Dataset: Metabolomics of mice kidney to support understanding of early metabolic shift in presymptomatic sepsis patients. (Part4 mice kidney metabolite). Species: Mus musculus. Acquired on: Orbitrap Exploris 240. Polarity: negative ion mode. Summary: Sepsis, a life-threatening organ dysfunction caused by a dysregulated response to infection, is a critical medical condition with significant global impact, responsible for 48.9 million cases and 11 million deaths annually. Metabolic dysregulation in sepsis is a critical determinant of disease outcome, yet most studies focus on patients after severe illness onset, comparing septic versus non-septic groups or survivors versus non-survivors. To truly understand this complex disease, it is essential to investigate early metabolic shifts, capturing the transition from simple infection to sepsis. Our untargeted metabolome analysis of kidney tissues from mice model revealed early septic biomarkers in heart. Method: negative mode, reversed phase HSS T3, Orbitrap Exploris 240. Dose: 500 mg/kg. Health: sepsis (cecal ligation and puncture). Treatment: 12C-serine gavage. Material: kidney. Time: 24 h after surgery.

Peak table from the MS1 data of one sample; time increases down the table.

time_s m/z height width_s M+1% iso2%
359 408.178 7.2e4 3 - -
360 284.994 1.2e5 4 - -
360 258.044 8.2e4 3 - -
360 494.226 7.1e4 3 - -
360 300.070 6.7e4 4 - -
360 275.973 6.7e4 3 - -
360 311.951 6.7e4 5 - -
361 216.088 8.3e4 3 - -
361 471.208 6.4e4 3 - -
361 227.997 4.9e5 3 - -
361 193.062 3.4e5 3 - -
361 300.193 3.0e5 3 17 -
361 151.040 1.8e5 3 - -
361 414.186 1.6e5 3 17 -
361 130.087 1.3e5 3 - -
361 359.107 9.6e4 3 - -
361 376.118 8.3e4 3 - -
361 267.096 7.6e4 3 - -
362 315.168 7.5e4 3 - -
363 227.140 2.7e5 15 12 -
363 371.230 2.5e5 4 24 -
363 319.984 1.7e5 3 - -
363 408.077 1.6e5 3 - -
363 350.172 1.2e5 3 - -
363 373.173 1.1e5 4 - -
363 264.957 1.1e5 3 - -
363 274.986 8.7e4 4 - -
363 309.955 8.4e4 3 - -
363 254.928 8.4e4 3 26 50
363 319.097 2.6e5 3 - -
363 233.103 2.3e5 3 - -
363 318.167 1.0e5 3 - -
363 817.434 8.1e4 2 - -
363 370.121 7.5e4 3 - -
363 449.252 7.1e4 3 - -
363 321.984 6.9e4 3 - -
364 584.758 3.5e5 3 63 -
364 365.096 1.6e5 3 - -
364 350.021 1.4e5 3 - -
364 407.144 1.3e5 3 - -
